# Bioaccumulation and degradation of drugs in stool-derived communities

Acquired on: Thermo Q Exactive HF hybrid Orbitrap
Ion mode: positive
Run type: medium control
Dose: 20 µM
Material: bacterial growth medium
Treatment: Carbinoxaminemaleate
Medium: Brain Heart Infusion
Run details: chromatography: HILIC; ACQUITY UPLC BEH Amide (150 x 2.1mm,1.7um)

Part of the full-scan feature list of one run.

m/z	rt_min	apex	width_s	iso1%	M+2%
487.2167	2.78	1.2e6	2	-	-
693.2491	2.78	1.1e6	2	-	-
256.9521	2.78	8.9e5	3	-	-
327.1662	2.78	7.6e5	7	-	-
174.1035	2.78	5.6e5	2	-	-
389.2033	2.79	2.8e6	3	-	-
198.1237	2.79	1.6e6	2	-	-
328.6934	2.79	1.5e6	3	47	-
361.1982	2.79	1.5e6	3	-	-
423.2600	2.79	1.3e6	3	-	-
265.0849	2.79	1.2e6	3	-	-
433.1928	2.79	8.8e5	5	-	-
259.2758	2.79	8.8e5	3	-	-
623.3160	2.79	8.6e5	2	-	-
524.2116	2.79	8.1e5	2	-	-
333.1658	2.79	7.9e5	3	-	-
98.9846	2.79	7.7e5	1	-	-
523.2262	2.79	6.1e5	2	-	-
184.0733	2.79	3.3e6	2	-	-
656.3802	2.79	3.2e6	3	31	-
545.3074	2.79	3.0e6	2	-	-
263.1063	2.79	2.7e6	2	-	-
125.0001	2.79	2.3e6	3	-	-
519.2295	2.79	2.2e6	2	-	-
64.7776	2.79	1.3e6	2	-	-
296.0658	2.79	9.2e5	2	-	-
423.2351	2.79	9.2e5	6	-	-
64.7787	2.79	8.7e5	3	-	-
467.2615	2.79	7.0e5	3	-	-
502.3232	2.79	6.6e5	2	-	-
136.0618	2.79	5.6e5	3	-	-
390.7521	2.79	5.4e5	1	-	-
411.2346	2.79	4.3e5	3	-	-
329.1822	2.80	2.7e6	2	-	-
477.2193	2.80	2.5e6	2	21	-
252.1708	2.80	2.1e6	3	-	-
573.2878	2.80	9.4e5	3	-	-
440.2253	2.80	9.4e5	2	-	-
780.4974	2.80	8.1e5	3	-	-
316.1631	2.80	7.9e5	3	-	-
61.0326	2.80	7.9e5	2	-	-
460.3129	2.80	7.8e5	6	-	-
430.2772	2.80	6.0e5	5	-	-
456.2931	2.80	6.0e5	4	-	-
449.2236	2.80	5.8e5	3	-	-
303.1550	2.80	5.5e5	3	-	-
248.1132	2.80	5.2e5	5	-	-
650.8693	2.80	5.1e5	2	-	-
507.2782	2.80	4.9e5	3	-	-
84.0448	2.80	4.5e6	2	-	-
359.2653	2.80	4.0e6	6	21	-
109.0689	2.80	3.6e6	2	-	-
333.1919	2.80	3.3e6	2	23	-
437.2509	2.80	3.1e6	5	24	-
325.0430	2.80	1.6e6	2	-	-
227.1028	2.80	1.2e6	3	-	-
83.0608	2.80	1.1e6	2	-	-
245.1262	2.80	9.4e5	1	-	-
239.1391	2.80	9.3e5	4	-	-
297.1078	2.80	9.0e5	3	-	-
61.0317	2.80	8.6e5	2	-	-
292.1500	2.80	8.3e5	4	-	-
442.2775	2.80	7.9e5	7	-	-
394.1281	2.80	7.0e5	3	-	-
296.1602	2.80	6.9e5	2	-	-
424.2193	2.80	6.6e5	3	-	-
65.0495	2.80	5.9e5	4	-	-
342.0697	2.80	5.6e5	1	-	-
72.0511	2.80	5.5e5	5	-	-
366.7295	2.80	5.5e5	4	-	-
482.3094	2.80	4.8e5	3	-	-
447.2082	2.80	4.4e5	6	-	-
285.1192	2.80	4.2e5	5	-	-
319.1401	2.81	2.3e6	2	-	-
431.2138	2.81	1.9e6	3	-	-
588.2986	2.81	1.9e6	2	32	-
428.2866	2.81	1.6e6	4	-	-
606.2615	2.81	1.3e6	1	-	-
391.1823	2.81	8.0e5	4	-	-
65.0485	2.81	7.8e5	4	-	-
98.0240	2.81	6.3e5	2	-	-
360.2437	2.81	6.1e5	5	-	-
415.2266	2.81	5.8e5	3	-	-
63.2034	2.81	5.5e5	2	-	-
457.2403	2.81	4.7e5	9	-	-
516.3141	2.81	4.2e5	5	-	-
116.0344	2.82	4.4e6	2	-	-
385.1290	2.82	3.3e6	2	17	-
362.1558	2.82	2.7e6	3	-	-
199.0825	2.82	2.0e6	1	-	-
302.1349	2.82	1.5e6	3	-	-
436.2404	2.82	1.5e6	2	-	-
248.1241	2.82	1.3e6	3	-	-
192.0867	2.82	1.3e6	3	-	-
398.2038	2.82	1.2e6	2	-	-
134.0579	2.82	1.2e6	1	-	-
274.1397	2.82	1.1e6	6	-	-
390.1982	2.82	1.1e6	1	-	-
155.0427	2.82	1.0e6	2	-	-
387.1991	2.82	1.0e6	2	-	-
70.0292	2.82	1.0e6	2	-	-
531.2772	2.82	9.7e5	3	-	-
150.0760	2.82	9.2e5	2	-	-
359.1558	2.82	8.4e5	1	-	-
448.1829	2.82	8.4e5	1	-	-
226.1549	2.82	7.7e5	3	-	-
299.1002	2.82	7.7e5	1	-	-
551.2927	2.82	7.0e5	3	-	-
72.0499	2.82	6.9e5	5	-	-
239.1503	2.82	6.2e5	2	-	-
346.1609	2.82	5.8e5	4	-	-
261.1936	2.82	5.8e5	3	-	-
337.1605	2.82	5.7e5	2	-	-
479.2709	2.82	4.3e5	2	-	-
81.0174	2.82	4.1e5	24	-	-
151.0793	2.82	3.0e6	2	-	-
620.2770	2.82	1.9e6	2	-	-
453.2458	2.82	1.5e6	3	-	-
162.0760	2.82	1.5e6	4	-	-
275.1252	2.82	1.5e6	2	-	-
189.0869	2.82	1.5e6	2	-	-
149.0576	2.82	1.5e6	2	-	-
131.0340	2.82	8.9e5	2	-	-
370.2084	2.82	8.0e5	6	-	-
85.0288	2.82	6.1e5	2	-	-
264.1080	2.82	5.9e5	4	-	-
483.2565	2.82	5.3e5	3	-	-
324.6625	2.82	4.9e5	2	-	-
188.1757	2.83	3.8e6	2	11	-
359.2402	2.83	3.8e6	5	-	-
389.2505	2.83	2.6e6	3	17	-
201.0870	2.83	2.4e6	2	-	-
678.3205	2.83	2.2e6	2	41	-
402.2712	2.83	1.4e6	3	-	-
343.1726	2.83	1.3e6	3	-	-
393.2243	2.83	1.2e6	2	-	-
419.1774	2.83	1.0e6	2	-	-
289.1507	2.83	1.0e6	7	-	-
218.1863	2.83	1.0e6	2	-	-
412.2192	2.83	7.0e5	3	-	-
599.8563	2.83	6.6e5	2	-	-
186.1237	2.83	6.5e5	2	-	-
647.3610	2.83	6.4e5	2	-	-
446.2979	2.83	3.8e5	5	-	-
159.0765	2.83	4.6e6	4	6	-
203.1392	2.83	4.6e6	2	-	-
301.1506	2.83	3.2e6	2	-	-
238.1550	2.83	2.6e6	2	-	-
566.2934	2.83	2.5e6	2	26	-
282.1184	2.83	2.5e6	4	14	-
283.6503	2.83	2.3e6	2	-	-
408.2341	2.83	1.7e6	2	-	-
379.2087	2.83	1.6e6	2	-	-
364.1536	2.83	1.6e6	2	-	-
373.2557	2.83	1.4e6	2	-	-
354.2136	2.83	1.2e6	2	-	-
359.1926	2.83	1.1e6	2	-	-
178.0903	2.83	1.1e6	4	-	-
365.2183	2.83	9.9e5	2	-	-
388.2189	2.83	7.8e5	3	-	-
371.2403	2.83	7.2e5	3	-	-
228.1706	2.83	6.5e5	4	-	-
254.1500	2.83	6.3e5	3	-	-
442.3027	2.83	5.9e5	2	-	-
417.1986	2.83	5.7e5	4	-	-
422.2395	2.83	4.6e5	2	-	-
272.1240	2.83	4.5e5	2	-	-
113.0711	2.83	4.3e5	3	-	-
352.1974	2.83	3.8e5	2	-	-
499.3241	2.83	3.5e5	4	-	-
326.1824	2.84	3.9e6	3	17	-
454.3026	2.84	2.8e6	3	26	-
204.0979	2.84	2.6e6	2	-	-
458.2243	2.84	2.4e6	2	22	23
131.1292	2.84	2.2e6	2	-	-
212.1394	2.84	1.5e6	2	-	-
198.0526	2.84	1.5e6	2	-	-
447.2273	2.84	1.4e6	2	65	-
415.1938	2.84	1.3e6	2	-	-
343.2342	2.84	1.3e6	4	-	-
458.2973	2.84	6.3e5	4	-	-
272.1969	2.84	5.9e5	4	-	-
99.3034	2.84	5.3e5	2	-	-
418.1928	2.84	4.6e5	6	-	-
474.2919	2.84	4.6e5	5	-	-
264.1687	2.84	4.4e5	3	-	-
99.3055	2.84	3.7e5	2	-	-
552.2304	2.85	4.0e6	2	33	-
170.0925	2.85	4.0e6	2	-	-
274.2126	2.85	3.2e6	2	-	-
713.4193	2.85	2.1e6	2	37	-
227.6549	2.85	1.7e6	3	32	-
403.2300	2.85	1.6e6	4	-	-
211.1078	2.85	1.4e6	2	-	-
213.1711	2.85	1.4e6	2	-	-
511.2503	2.85	1.4e6	3	26	-
388.2556	2.85	1.2e6	6	-	-
374.2036	2.85	7.5e5	3	-	-
649.8634	2.85	6.7e5	4	93	-
533.2683	2.85	6.1e5	2	-	-
